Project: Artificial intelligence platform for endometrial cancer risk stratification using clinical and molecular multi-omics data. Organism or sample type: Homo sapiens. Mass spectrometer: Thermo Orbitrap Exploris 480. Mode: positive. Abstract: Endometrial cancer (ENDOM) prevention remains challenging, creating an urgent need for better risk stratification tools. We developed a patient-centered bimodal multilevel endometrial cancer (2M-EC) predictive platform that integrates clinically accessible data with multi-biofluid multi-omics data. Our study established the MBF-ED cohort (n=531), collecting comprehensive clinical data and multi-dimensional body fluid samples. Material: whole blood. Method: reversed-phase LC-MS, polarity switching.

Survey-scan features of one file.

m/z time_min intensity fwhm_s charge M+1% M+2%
432.310 6.96 1.1e6 6 1 34 -
285.189 6.96 1.1e6 4 - - -
311.185 6.96 1.0e6 4 - - -
529.208 6.96 9.4e5 11 - - -
189.164 6.96 7.4e5 4 - - -
489.134 6.96 6.4e5 13 - - -
557.347 6.96 5.5e5 4 - - -
324.197 6.96 4.8e5 4 - - -
76.076 6.97 3.2e6 30 - - -
211.071 6.97 1.6e6 9 - - -
283.238 6.97 1.3e6 4 - - -
673.353 6.97 1.2e6 5 1 37 -
305.220 6.97 1.2e6 3 - - -
353.247 6.97 9.3e5 4 - - -
103.125 6.97 5.4e5 33 - - -
254.212 6.98 3.3e6 4 1 18 -
294.204 6.98 2.6e6 3 1 14 -
272.222 6.98 5.5e5 3 - - -
195.102 6.98 4.8e5 5 - - -
541.274 6.99 9.1e5 5 1 33 -
519.292 6.99 8.6e5 4 - - -
581.239 7.00 1.5e6 5 1 49 -
439.353 7.00 7.2e5 4 1 29 -
242.284 7.00 5.4e5 8 - - -
285.258 7.00 4.9e5 5 - - -
443.184 7.01 1.7e6 5 1 30 -
718.279 7.01 9.0e5 3 - - -
437.264 7.01 6.9e5 4 - - -
373.162 7.01 5.7e5 3 - - -
333.168 7.01 5.4e5 6 - - -
366.262 7.01 5.0e5 5 - - -
351.180 7.01 4.8e5 3 - - -
528.161 7.01 4.7e5 4 - - -
468.213 7.02 7.3e5 4 - - -
228.269 7.03 8.5e5 5 - - -
249.185 7.03 7.1e5 4 - - -
469.207 7.03 6.3e5 5 - - -
214.253 7.03 5.2e5 6 - - -
467.152 7.05 4.1e6 9 1 28 6
480.213 7.05 2.1e6 4 1 24 -
468.272 7.05 1.4e6 4 1 31 -
367.139 7.05 7.8e5 5 - - -
502.194 7.05 7.2e5 3 - - -
209.154 7.05 7.0e5 3 - - -
490.253 7.05 4.8e5 3 - - -
427.160 7.06 2.3e6 7 1 18 -
409.149 7.06 1.7e6 8 - - -
369.283 7.06 1.6e6 4 - - -
518.323 7.06 1.1e6 4 - - -
536.335 7.06 8.8e5 5 - - -
273.222 7.06 5.3e5 3 - - -
510.319 7.06 5.0e5 5 - - -
558.317 7.06 4.9e5 5 - - -
415.152 7.07 4.9e6 5 1 23 -
807.315 7.07 1.4e6 4 1 53 -
500.130 7.07 1.4e6 5 1 27 -
255.211 7.07 8.7e5 3 - - -
279.196 7.07 8.1e5 4 - - -
495.220 7.07 7.9e5 5 - - -
297.206 7.07 7.8e5 3 - - -
456.179 7.07 6.1e5 3 - - -
528.329 7.07 5.4e5 8 - - -
583.756 7.08 3.2e6 4 - - -
272.295 7.08 3.0e6 5 1 19 -
605.237 7.08 2.4e6 5 1 33 12
431.126 7.08 1.1e6 5 - - -
394.295 7.08 9.1e5 3 - - -
307.188 7.08 6.4e5 5 - - -
498.355 7.08 5.5e5 4 - - -
975.417 7.08 5.5e5 4 1 57 -
319.128 7.08 5.0e5 4 - - -
458.347 7.09 3.3e6 5 1 27 -
389.268 7.09 2.5e6 4 1 25 -
315.080 7.09 1.3e6 3 - - -
154.120 7.09 1.1e6 71 - - -
328.230 7.09 8.5e5 4 - - -
293.098 7.09 6.2e5 5 - - -
91.054 7.09 5.6e5 6 - - -
119.086 7.10 4.5e6 3 - - -
432.238 7.10 2.6e6 3 1 28 -
281.139 7.10 1.3e6 3 - - -
135.080 7.10 1.3e6 3 - - -
311.204 7.10 5.2e5 4 - - -
552.329 7.10 5.1e5 7 - - -
288.254 7.11 2.1e6 4 1 15 -
412.305 7.11 2.1e6 7 1 31 -
237.149 7.11 8.5e5 4 - - -
516.295 7.11 6.7e5 3 - - -
447.310 7.11 6.4e5 4 - - -
107.086 7.11 5.5e5 5 - - -
284.972 7.11 4.9e5 17 - - -
538.350 7.12 2.1e6 5 1 28 -
496.340 7.12 7.4e5 9 - - -
353.230 7.13 1.8e6 4 - - -
259.167 7.13 1.1e6 3 - - -
295.227 7.13 1.1e6 8 - - -
361.235 7.13 9.0e5 5 - - -
339.154 7.13 7.5e5 4 - - -
303.232 7.13 7.3e5 5 - - -
544.405 7.13 6.5e5 3 - - -
219.174 7.13 4.8e5 5 - - -
135.084 7.14 2.5e6 42 - - -
201.164 7.14 6.8e5 5 - - -
76.076 7.16 3.7e6 9 - - -
512.267 7.16 2.0e6 6 - - -
317.324 7.16 1.7e6 5 - - -
140.105 7.16 1.4e6 154 - - -
138.089 7.16 1.3e6 172 - - -
268.999 7.16 1.0e6 5 - - -
433.331 7.16 8.6e5 5 - - -
186.995 7.16 8.2e5 7 - - -
556.231 7.16 7.0e5 5 - - -
500.379 7.16 6.9e5 3 - - -
445.199 7.16 6.0e5 3 - - -
305.157 7.16 5.8e5 9 - - -
233.112 7.16 5.7e5 3 - - -
80.948 7.16 5.7e5 11 - - -
72.081 7.17 4.0e6 28 - - -
431.277 7.18 1.3e6 4 1 35 -
600.468 7.18 1.0e6 3 - - -
540.447 7.18 9.5e5 3 - - -
1102.059 7.18 9.5e5 10 - - -
628.499 7.18 8.9e5 3 - - -
464.385 7.18 8.4e5 3 - - -
716.551 7.18 7.9e5 5 - - -
760.578 7.18 7.7e5 3 - - -
584.473 7.18 7.2e5 3 - - -
504.377 7.18 5.2e5 3 - - -
355.263 7.19 6.7e6 4 1 26 -
373.274 7.19 2.3e6 4 1 31 -
649.356 7.19 2.2e6 5 1 36 -
584.335 7.19 1.5e6 4 1 43 -
426.321 7.19 1.4e6 4 1 32 -
345.143 7.19 1.3e6 5 - - -
456.353 7.19 1.0e6 3 1 25 -
566.324 7.19 9.7e5 4 - - -
397.310 7.19 6.6e5 5 - - -
606.316 7.19 6.4e5 3 - - -
671.337 7.19 5.2e5 3 - - -
453.368 7.20 5.3e6 4 1 32 -
335.219 7.20 3.5e6 4 1 22 -
90.091 7.20 3.1e6 57 - - -
277.216 7.20 2.4e6 4 1 21 -
493.361 7.20 2.4e6 3 1 31 -
415.320 7.20 1.6e6 5 - - -
529.432 7.20 1.4e6 4 1 33 -
93.037 7.20 1.3e6 56 - - -
644.400 7.20 1.1e6 4 1 27 -
266.173 7.20 1.0e6 3 - - -
250.178 7.20 1.0e6 4 - - -
210.185 7.20 8.2e5 4 - - -
487.341 7.20 7.4e5 4 - - -
1101.935 7.20 7.4e5 14 - - -
207.174 7.20 6.3e5 5 - - -
383.331 7.21 7.4e5 5 - - -
412.327 7.21 7.0e5 3 - - -
435.358 7.21 5.1e5 3 - - -
240.232 7.22 3.4e6 5 1 14 -
454.293 7.22 2.8e6 6 1 33 -
368.279 7.22 1.7e6 6 1 25 -
635.376 7.22 1.1e6 4 1 35 -
312.160 7.22 9.3e5 5 - - -
468.213 7.22 7.3e5 3 - - -
394.295 7.23 3.5e6 8 1 33 -
388.306 7.23 2.9e6 5 1 24 -
343.295 7.23 2.1e6 5 1 26 -
272.295 7.23 1.7e6 5 - - -
547.160 7.23 1.5e6 4 - - -
365.277 7.23 1.3e6 4 - - -
574.242 7.23 7.4e5 5 1 35 -
272.259 7.23 5.4e5 5 - - -
304.230 7.23 5.1e5 3 - - -
332.331 7.24 1.1e6 5 - - -
524.276 7.25 9.6e5 3 - - -
101.120 7.25 8.8e5 29 - - -
1102.435 7.25 5.8e5 13 - - -
542.324 7.27 2.2e6 3 1 25 -
560.334 7.27 2.0e6 4 1 29 -
582.316 7.27 1.7e6 4 1 47 -
1102.310 7.27 9.4e5 9 - - -
651.370 7.27 8.1e5 4 - - -
513.268 7.27 7.5e5 11 1 40 -
279.232 7.27 5.6e5 14 - - -
264.160 7.27 5.6e5 4 - - -
450.321 7.28 5.2e6 4 1 28 -
899.635 7.28 4.1e6 3 1 60 24
488.277 7.28 3.8e6 3 1 31 -
321.257 7.28 3.7e6 4 1 25 -
921.616 7.28 2.7e6 3 1 61 -
943.599 7.28 2.0e6 3 1 68 -
508.374 7.28 1.8e6 3 - - -
965.580 7.28 1.5e6 4 1 77 -
159.117 7.28 1.4e6 4 - - -
301.141 7.28 1.4e6 3 - - -
447.310 7.28 1.3e6 4 - - -
215.180 7.28 1.2e6 4 - - -
817.304 7.28 9.1e5 4 1 59 -
177.127 7.28 8.3e5 5 - - -
979.831 7.28 8.2e5 7 - - -
315.232 7.28 8.0e5 3 - - -
332.222 7.28 7.9e5 3 - - -
302.269 7.28 7.5e5 8 - - -
161.132 7.28 7.3e5 3 - - -
1050.557 7.28 7.1e5 4 - - -
510.319 7.28 7.0e5 3 - - -
189.164 7.28 7.0e5 16 - - -
304.191 7.28 6.8e5 3 - - -
199.148 7.28 6.2e5 3 - - -
211.148 7.28 5.3e5 4 - - -
213.164 7.28 5.2e5 6 - - -
195.123 7.28 5.1e5 29 - - -
163.112 7.28 4.9e5 3 - - -
187.148 7.28 4.9e5 8 - - -
117.070 7.28 4.8e5 4 - - -
201.164 7.29 2.3e6 4 - - -
579.263 7.29 1.4e6 5 1 33 -
510.259 7.29 1.2e6 4 - - -
175.148 7.29 8.7e5 6 - - -
591.313 7.29 7.1e5 4 - - -
252.159 7.29 6.8e5 5 - - -
795.323 7.29 6.6e5 3 - - -
839.287 7.29 6.5e5 5 - - -
664.240 7.29 5.6e5 7 - - -
105.070 7.29 5.3e5 4 - - -
229.159 7.29 5.0e5 5 - - -
512.335 7.31 1.8e6 4 1 46 -
357.279 7.31 1.0e6 5 - - -
413.266 7.31 9.6e5 3 - - -
392.254 7.31 8.4e5 3 - - -
534.316 7.31 7.9e5 5 - - -
498.342 7.31 7.6e5 4 - - -
392.278 7.31 6.0e5 7 - - -
391.284 7.31 5.3e5 3 - - -
399.178 7.31 5.1e5 4 - - -
285.204 7.32 1.1e6 3 - - -
263.222 7.32 6.5e5 3 - - -
784.398 7.32 6.2e5 3 - - -
313.102 7.33 5.1e6 4 1 14 -
100.112 7.33 3.0e6 64 - - -
291.120 7.33 2.9e6 4 - - -
282.279 7.33 2.5e6 4 1 22 -
311.185 7.33 2.2e6 4 1 21 -
345.144 7.33 9.1e5 4 - - -
1102.184 7.33 7.7e5 14 - - -
440.277 7.33 7.3e5 3 - - -
500.277 7.33 7.1e5 4 - - -
300.290 7.33 7.0e5 3 - - -
311.222 7.33 6.5e5 6 - - -
398.080 7.33 5.2e5 4 - - -
503.298 7.33 5.1e5 4 - - -
603.215 7.33 5.1e5 3 - - -
427.284 7.33 5.0e5 5 - - -
153.055 7.33 4.8e5 3 - - -
647.178 7.33 4.8e5 3 - - -
221.117 7.34 3.0e6 3 - - -
335.084 7.34 1.8e6 4 1 16 -
354.227 7.34 1.7e6 3 - - -
175.112 7.34 1.5e6 4 - - -
277.180 7.34 1.3e6 4 - - -
420.061 7.34 8.2e5 5 - - -
203.107 7.34 7.9e5 3 - - -
484.363 7.34 7.0e5 4 - - -
359.183 7.34 6.4e5 4 - - -
644.400 7.34 6.3e5 5 - - -
171.117 7.34 5.4e5 3 - - -
295.190 7.34 5.3e5 5 - - -
625.197 7.34 5.1e5 3 - - -
85.028 7.35 8.9e5 4 - - -
333.204 7.35 7.3e5 8 - - -
239.102 7.35 6.5e5 3 - - -
294.206 7.35 6.4e5 4 - - -
241.177 7.36 1.8e6 4 - - -
293.211 7.36 1.1e6 8 - - -
554.345 7.36 6.0e5 4 - - -
541.297 7.36 6.0e5 5 - - -
219.195 7.36 5.2e5 4 - - -
544.339 7.38 5.7e5 5 - - -
90.091 7.39 3.9e6 14 - - -
455.315 7.39 1.4e6 4 1 30 -
362.326 7.39 5.8e5 4 - - -
505.277 7.40 4.2e6 4 1 38 6
271.242 7.40 3.7e6 4 1 25 -
302.269 7.40 1.8e6 4 - - -
527.259 7.40 1.6e6 5 - - -
75.063 7.40 7.7e5 49 - - -
635.376 7.40 6.7e5 6 1 41 -
438.321 7.40 5.8e5 5 - - -
330.336 7.41 5.6e6 4 1 21 -
76.076 7.41 4.3e6 28 - - -
72.081 7.41 4.2e6 11 - - -
415.321 7.41 1.0e6 10 - - -
383.330 7.41 6.8e5 5 - - -
445.199 7.41 5.7e5 4 - - -
381.261 7.41 4.9e5 11 - - -
562.347 7.42 3.6e6 5 1 28 7
284.331 7.42 7.2e5 6 - - -
385.198 7.43 5.9e5 3 - - -
450.321 7.45 3.7e6 4 1 29 -
494.285 7.45 3.4e6 5 1 32 -
321.257 7.45 8.7e5 4 - - -
522.285 7.46 6.4e6 5 1 26 -
544.267 7.46 4.4e6 5 1 32 -
339.268 7.46 2.3e6 5 - - -
295.227 7.46 2.0e6 8 1 16 -
504.275 7.46 1.6e6 5 - - -
486.264 7.46 1.4e6 5 1 26 -
482.293 7.46 1.4e6 5 1 43 -
517.330 7.46 6.7e5 3 - - -
500.303 7.46 6.5e5 4 - - -
579.262 7.46 5.8e5 5 - - -
337.235 7.48 1.7e6 4 1 28 -
279.232 7.48 1.1e6 4 - - -
629.244 7.48 5.5e5 5 - - -
330.246 7.49 1.7e6 5 1 20 -
414.320 7.49 1.4e6 7 - - -
371.298 7.49 1.1e6 4 - - -
415.152 7.49 6.6e5 5 - - -
313.219 7.49 5.9e5 4 - - -
90.091 7.50 3.8e6 13 - - -
76.039 7.50 2.0e6 91 - - -
286.310 7.50 1.2e6 4 1 24 -
288.253 7.50 1.2e6 5 - - -
270.279 7.50 9.0e5 5 - - -
303.232 7.51 7.5e5 9 - - -
534.318 7.52 9.2e5 5 1 30 -
326.378 7.52 8.6e5 4 - - -
672.525 7.52 7.5e5 3 - - -
716.552 7.52 6.6e5 4 - - -
98.984 7.52 6.1e5 9 - - -
584.473 7.52 5.8e5 5 - - -
258.279 7.52 5.3e5 7 - - -
496.340 7.52 5.1e5 11 - - -
776.573 7.52 4.8e5 4 - - -
335.219 7.53 1.2e6 9 - - -
215.102 7.54 1.4e6 4 - - -
420.310 7.54 6.2e5 4 - - -
307.227 7.55 2.6e6 4 1 22 -
347.219 7.55 1.6e6 4 - - -
325.237 7.55 8.4e5 4 - - -
289.216 7.55 8.4e5 5 - - -
242.284 7.56 6.2e5 5 - - -
332.316 7.57 4.9e6 4 1 20 -
100.112 7.57 3.7e6 21 - - -
299.062 7.57 5.0e5 3 - - -
236.237 7.58 3.4e6 4 1 18 -
352.225 7.58 2.9e6 4 1 19 -
323.159 7.58 2.5e6 4 1 19 -
223.064 7.58 1.0e6 3 - - -
118.118 7.58 8.0e5 22 - - -
543.313 7.58 7.2e5 4 1 37 -
512.335 7.58 4.9e5 5 - - -
337.075 7.58 4.8e5 3 - - -
374.207 7.60 1.5e6 4 1 19 -
446.326 7.60 8.6e5 4 - - -
396.188 7.60 6.6e5 4 - - -
384.311 7.60 5.8e5 5 - - -
334.214 7.60 5.5e5 4 - - -
369.141 7.60 5.0e5 5 - - -
347.159 7.61 9.9e5 5 - - -
422.326 7.62 4.7e6 7 1 30 5
356.262 7.62 1.3e6 4 1 23 -
339.235 7.62 9.0e5 4 - - -
103.125 7.62 7.2e5 25 - - -
486.378 7.62 5.9e5 5 - - -
72.081 7.63 4.9e6 6 - - -
440.337 7.63 1.3e6 6 1 27 -
481.400 7.63 5.6e5 3 - - -
191.086 7.64 8.2e5 3 - - -
355.263 7.64 7.9e5 3 - - -
408.310 7.64 6.9e5 4 - - -
474.950 7.64 6.7e5 23 - - -
748.541 7.64 5.8e5 5 - - -
464.283 7.65 5.0e6 5 1 30 -
522.286 7.65 1.7e6 5 1 40 -
235.169 7.65 1.6e6 4 - - -
544.268 7.65 1.3e6 5 1 42 -
482.294 7.65 8.4e5 4 1 33 -
500.304 7.65 6.8e5 5 - - -
526.389 7.65 5.8e5 5 - - -
249.185 7.67 2.0e6 4 - - -
652.440 7.67 6.3e5 3 3 83 -
107.967 7.68 1.3e6 29 - - -
438.298 7.68 1.2e6 4 1 26 -
558.247 7.68 9.3e5 5 1 36 -
704.515 7.68 7.8e5 4 1 46 -
341.284 7.68 5.3e5 6 - - -
416.316 7.69 5.9e6 5 1 28 6
76.076 7.69 4.3e6 3 1 4 -
637.765 7.69 1.0e6 3 3 81 -
433.177 7.69 7.9e5 3 - - -
580.229 7.69 6.0e5 4 - - -
623.089 7.70 1.3e6 3 3 60 -
601.265 7.70 5.6e5 7 - - -
288.253 7.71 2.1e6 4 1 21 -
223.133 7.71 1.0e6 3 - - -
660.489 7.71 9.9e5 5 1 37 -
310.235 7.71 8.4e5 3 - - -
593.739 7.72 1.6e6 5 3 107 -
608.414 7.72 1.2e6 5 3 128 -
560.373 7.72 7.5e5 3 1 50 -
